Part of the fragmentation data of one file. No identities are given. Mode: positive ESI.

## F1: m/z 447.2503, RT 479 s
mid: m/z 103.957, 354.286
high: m/z 98.962, 115.965, 139.989, 143.960, 144.983, 279.094, 407.258, 408.261

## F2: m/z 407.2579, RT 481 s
mid: m/z 103.957, 141.984, 143.960, 354.285
high: m/z 98.962, 115.965, 139.989, 144.983, 279.094, 407.258

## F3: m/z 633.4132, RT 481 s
high: m/z 98.962, 115.965, 117.961, 139.989, 141.984, 143.960, 243.884, 279.094, 354.285, 407.258

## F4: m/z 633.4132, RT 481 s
high: m/z 121.102, 147.079, 163.114, 165.087, 172.089, 175.120, 180.116, 181.128, 221.120, 633.415

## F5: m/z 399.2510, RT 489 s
high: m/z 399.251

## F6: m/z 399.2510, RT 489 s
high: m/z 56.965, 57.072, 98.982, 101.098, 115.965, 124.999, 199.024, 199.075, 319.198, 320.198

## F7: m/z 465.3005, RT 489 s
high: m/z 98.962, 115.965, 139.989, 143.960, 144.983, 163.076, 279.095, 365.137, 399.252, 407.258

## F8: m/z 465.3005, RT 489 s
high: m/z 67.055, 86.096, 95.086, 107.088, 112.993, 125.099, 127.055, 135.080, 163.015, 311.303

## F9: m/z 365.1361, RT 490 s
low: m/z 105.037, 148.968, 150.965, 243.100, 324.017
mid: m/z 105.070, 146.977, 189.885, 204.961
high: m/z 365.134

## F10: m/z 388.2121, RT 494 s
high: m/z 105.034, 163.076, 365.136, 388.212

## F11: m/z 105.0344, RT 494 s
high: m/z 105.034

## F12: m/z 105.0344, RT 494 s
high: m/z 77.037

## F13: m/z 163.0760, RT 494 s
high: m/z 105.034, 163.076

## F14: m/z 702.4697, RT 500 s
high: m/z 98.962, 100.957, 115.965, 117.960, 139.988, 141.984, 143.960, 144.983, 243.884, 279.094

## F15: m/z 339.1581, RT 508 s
high: m/z 98.962, 115.964, 139.988, 141.984, 143.960, 149.024, 243.884, 279.093, 298.132, 301.140

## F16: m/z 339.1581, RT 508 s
high: m/z 55.054, 81.071, 83.089, 109.101, 121.101, 135.115, 153.070, 172.989, 199.034, 301.077

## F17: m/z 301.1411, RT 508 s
high: m/z 98.962, 115.965, 117.960, 139.988, 141.984, 143.960, 149.024, 243.885, 279.093, 301.141

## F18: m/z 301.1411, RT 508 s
high: m/z 57.073, 76.934, 117.961, 119.960, 121.985, 133.099, 140.031, 176.859, 178.854, 217.891

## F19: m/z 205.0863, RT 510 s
mid: m/z 57.937, 84.959, 115.965, 118.065, 191.140, 192.094
high: m/z 97.952, 98.962, 116.952, 124.964

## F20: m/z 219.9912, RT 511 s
high: m/z 219.991

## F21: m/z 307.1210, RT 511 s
mid: m/z 143.960
high: m/z 98.963, 103.957, 115.965, 139.989, 144.983, 149.025, 251.201, 279.094, 307.121

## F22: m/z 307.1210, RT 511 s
high: m/z 112.988, 114.987, 122.975, 124.972, 124.989, 136.991, 148.988, 151.005, 156.985, 197.008

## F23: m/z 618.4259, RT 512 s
high: m/z 98.962, 103.957, 115.965, 139.989, 141.984, 143.960, 144.983, 251.201, 279.094, 307.120

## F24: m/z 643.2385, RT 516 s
mid: m/z 622.274
high: m/z 621.271, 643.238

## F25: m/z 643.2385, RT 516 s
high: m/z 441.191, 467.171, 468.176, 469.181, 495.167, 496.170, 497.169, 583.219, 584.220, 643.237

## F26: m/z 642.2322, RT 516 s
mid: m/z 141.984, 143.960, 144.983, 279.094, 622.274
high: m/z 98.962, 115.965, 139.989, 621.271, 642.232

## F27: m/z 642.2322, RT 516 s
mid: m/z 468.178, 555.223
high: m/z 441.191, 467.172, 495.167, 496.170, 497.170, 583.218, 584.220, 642.232

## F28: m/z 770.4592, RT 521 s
high: m/z 98.962, 115.965, 139.989, 141.984, 143.960, 144.983, 243.885, 279.094, 435.290, 770.458

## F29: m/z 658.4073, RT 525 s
high: m/z 658.407

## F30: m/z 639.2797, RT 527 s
high: m/z 98.962, 103.956, 115.964, 139.988, 144.983, 279.094, 353.268, 354.279, 409.273, 435.289

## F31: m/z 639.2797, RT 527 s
mid: m/z 478.211, 537.244, 595.260
high: m/z 435.190, 449.194, 463.210, 464.215, 535.229, 580.258, 639.276

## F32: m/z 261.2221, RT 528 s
high: m/z 261.222

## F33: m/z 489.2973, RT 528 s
mid: m/z 489.297
high: m/z 261.222, 353.269

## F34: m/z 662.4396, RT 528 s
high: m/z 98.962, 115.965, 139.988, 261.222, 279.094, 353.269, 354.277, 409.274, 435.290, 662.439

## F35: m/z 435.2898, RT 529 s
high: m/z 435.290

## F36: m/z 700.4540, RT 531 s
high: m/z 700.454

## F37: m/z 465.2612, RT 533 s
high: m/z 447.251, 465.261

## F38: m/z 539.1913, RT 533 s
mid: m/z 466.264
high: m/z 270.100, 271.098, 465.261, 505.253, 539.191

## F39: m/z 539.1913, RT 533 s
mid: m/z 97.030, 305.917, 314.904, 322.223, 348.997
high: m/z 89.060, 95.049, 327.203, 445.128, 447.158

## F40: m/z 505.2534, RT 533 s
mid: m/z 466.264
high: m/z 270.100, 271.098, 465.261, 505.253

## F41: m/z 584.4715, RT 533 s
high: m/z 104.105, 123.119, 124.089, 133.091, 163.012, 199.017, 342.830, 347.123, 371.227, 584.471

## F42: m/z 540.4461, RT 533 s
high: m/z 512.415, 540.446

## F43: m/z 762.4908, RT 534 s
high: m/z 98.962, 115.965, 139.989, 144.983, 279.094, 409.274, 756.553, 757.556, 758.568, 759.572

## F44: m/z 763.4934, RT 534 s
high: m/z 98.962, 103.956, 115.965, 139.988, 144.983, 279.094, 738.505, 756.553, 757.555, 758.567

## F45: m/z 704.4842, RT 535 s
high: m/z 98.962, 103.957, 115.965, 139.989, 143.960, 144.983, 279.094, 478.328, 512.416, 581.398

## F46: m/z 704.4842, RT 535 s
mid: m/z 86.097, 125.001, 185.078, 704.486
high: m/z 184.075

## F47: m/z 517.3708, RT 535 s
high: m/z 98.962, 103.956, 115.965, 139.989, 141.984, 143.960, 144.983, 243.885, 279.094, 359.240

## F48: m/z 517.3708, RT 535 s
low: m/z 69.071, 105.075, 156.979, 163.011
mid: m/z 67.055, 81.076, 97.029, 99.047, 159.122
high: m/z 517.370

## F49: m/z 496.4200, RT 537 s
high: m/z 468.389, 496.420

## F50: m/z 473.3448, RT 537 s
high: m/z 98.962, 103.956, 115.965, 139.988, 141.984, 143.960, 144.982, 243.884, 279.093, 354.285

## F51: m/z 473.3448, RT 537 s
low: m/z 69.072, 153.000, 194.901, 215.024, 240.033, 266.784, 433.841
mid: m/z 173.136, 363.180
high: m/z 473.345

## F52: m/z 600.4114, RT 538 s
high: m/z 98.962, 103.956, 115.965, 139.988, 143.960, 144.983, 279.094, 354.284, 478.330, 581.398

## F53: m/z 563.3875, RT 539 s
high: m/z 98.962, 103.957, 115.965, 139.988, 143.959, 144.983, 279.093, 354.285, 382.315, 478.330

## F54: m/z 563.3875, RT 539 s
high: m/z 93.072, 95.086, 97.066, 119.089, 145.103, 179.086, 183.117, 193.098, 209.134, 245.136

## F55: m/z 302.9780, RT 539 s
high: m/z 98.962, 103.957, 115.965, 139.988, 143.960, 144.983, 243.884, 270.100, 279.094, 302.978

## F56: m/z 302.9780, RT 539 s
high: m/z 91.057, 95.052, 95.091, 119.074, 119.962, 121.032, 136.936, 163.062, 192.959, 244.168

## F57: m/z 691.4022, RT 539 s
high: m/z 98.962, 103.957, 115.965, 139.989, 144.983, 279.094, 382.316, 478.331, 581.398, 599.408

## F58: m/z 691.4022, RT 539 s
mid: m/z 93.068, 95.088, 109.104, 184.074, 243.087, 414.184, 519.301, 521.306
high: m/z 413.181, 691.405

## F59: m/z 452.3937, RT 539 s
high: m/z 81.068, 83.088, 89.060, 95.091, 112.994, 133.084, 147.114, 152.985, 174.999, 212.196

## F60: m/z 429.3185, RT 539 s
high: m/z 98.962, 103.957, 115.965, 139.989, 141.984, 143.960, 144.982, 243.885, 279.094, 382.316

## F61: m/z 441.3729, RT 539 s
high: m/z 98.962, 103.956, 115.965, 139.989, 141.984, 143.960, 144.983, 243.885, 279.093, 441.372

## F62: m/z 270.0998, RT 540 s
high: m/z 270.100

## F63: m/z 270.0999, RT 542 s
high: m/z 52.948, 81.069, 81.077, 137.966, 144.083, 185.094, 242.256, 253.183, 254.253, 255.176

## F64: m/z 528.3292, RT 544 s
mid: m/z 98.962, 115.965, 143.960, 144.983, 270.100, 312.262
high: m/z 139.989, 279.094, 311.259, 447.250

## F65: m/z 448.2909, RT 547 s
high: m/z 403.233, 425.215, 448.291

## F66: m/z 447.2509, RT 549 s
mid: m/z 103.957, 243.884, 270.100
high: m/z 98.962, 115.965, 139.989, 144.983, 279.094, 311.258, 447.251

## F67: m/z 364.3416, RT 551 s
high: m/z 71.087, 79.059, 89.061, 123.080, 134.977, 136.879, 150.987, 197.130, 303.130, 336.136

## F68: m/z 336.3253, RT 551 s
high: m/z 297.240, 336.325

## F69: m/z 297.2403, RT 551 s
high: m/z 297.240

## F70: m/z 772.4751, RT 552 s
high: m/z 98.962, 103.956, 115.965, 139.988, 143.959, 144.983, 243.884, 279.094, 615.404, 772.475

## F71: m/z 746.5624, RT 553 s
high: m/z 98.962, 103.956, 115.965, 139.989, 144.983, 279.094, 354.284, 382.317, 478.329, 615.403

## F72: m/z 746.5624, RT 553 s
mid: m/z 86.097, 125.000, 133.093, 161.139, 177.113, 221.139, 547.329
high: m/z 89.062, 133.082, 184.074

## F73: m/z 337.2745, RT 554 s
high: m/z 263.238, 337.274

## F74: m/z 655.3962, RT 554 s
mid: m/z 89.063, 433.232, 448.259, 491.273, 540.321, 598.369
high: m/z 505.293, 539.313, 597.363, 655.398

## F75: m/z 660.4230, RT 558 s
high: m/z 660.423

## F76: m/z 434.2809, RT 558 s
high: m/z 98.962, 103.957, 115.965, 139.988, 143.960, 144.983, 243.885, 279.094, 354.285, 382.316

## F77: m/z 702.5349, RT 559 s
high: m/z 98.962, 103.956, 115.964, 139.988, 143.960, 144.982, 243.885, 279.093, 354.285, 382.316

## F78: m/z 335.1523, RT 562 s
mid: m/z 280.236, 335.152
high: m/z 279.233

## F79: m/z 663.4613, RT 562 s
high: m/z 658.509, 663.461

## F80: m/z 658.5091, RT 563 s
high: m/z 658.509

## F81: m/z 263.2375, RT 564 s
high: m/z 263.238

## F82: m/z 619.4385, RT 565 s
high: m/z 619.439

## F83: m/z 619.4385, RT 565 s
low: m/z 83.089, 86.100, 145.104, 184.073, 209.176, 211.136, 355.128, 502.322, 599.353
high: m/z 619.439

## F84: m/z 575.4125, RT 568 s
high: m/z 575.412

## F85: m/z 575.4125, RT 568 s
low: m/z 95.087, 119.088, 135.118, 150.135, 155.019, 168.958, 393.209, 394.210, 532.172
high: m/z 575.415

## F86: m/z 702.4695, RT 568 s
high: m/z 702.469

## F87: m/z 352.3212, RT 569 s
high: m/z 352.321

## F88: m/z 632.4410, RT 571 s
high: m/z 98.962, 103.957, 115.965, 139.989, 144.983, 279.094, 352.322, 429.372, 430.380, 526.432

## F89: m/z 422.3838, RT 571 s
high: m/z 399.308, 422.384

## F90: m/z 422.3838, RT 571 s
high: m/z 86.097, 89.065, 117.068, 131.083, 133.086, 133.102, 184.072, 195.121, 199.053, 204.829

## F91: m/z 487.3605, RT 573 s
low: m/z 95.088, 133.075, 134.974, 157.018, 187.076, 193.150, 240.105, 323.097, 472.155
high: m/z 487.359

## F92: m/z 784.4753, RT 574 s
high: m/z 784.475

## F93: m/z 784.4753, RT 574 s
low: m/z 231.174, 612.431
mid: m/z 86.097, 125.001, 137.060, 185.077, 277.180, 611.429, 643.457
high: m/z 184.074

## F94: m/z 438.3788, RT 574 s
high: m/z 438.379

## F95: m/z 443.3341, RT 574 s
high: m/z 438.379, 443.334

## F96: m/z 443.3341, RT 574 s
low: m/z 86.096, 93.069, 113.064, 133.105, 147.068, 172.997, 197.123, 214.930, 261.130
high: m/z 443.334

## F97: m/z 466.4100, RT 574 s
high: m/z 103.956, 139.988, 144.983, 243.885, 279.093, 359.240, 382.316, 422.383, 443.334, 466.410

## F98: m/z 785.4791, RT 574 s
mid: m/z 86.097, 125.001, 137.060, 185.078, 277.181, 611.431, 612.434, 643.456, 785.480
high: m/z 184.074

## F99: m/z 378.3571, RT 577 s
high: m/z 81.069, 95.082, 100.970, 115.058, 159.119, 215.133, 219.176, 244.048, 246.035, 258.058

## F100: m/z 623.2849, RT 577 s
high: m/z 622.277, 623.285
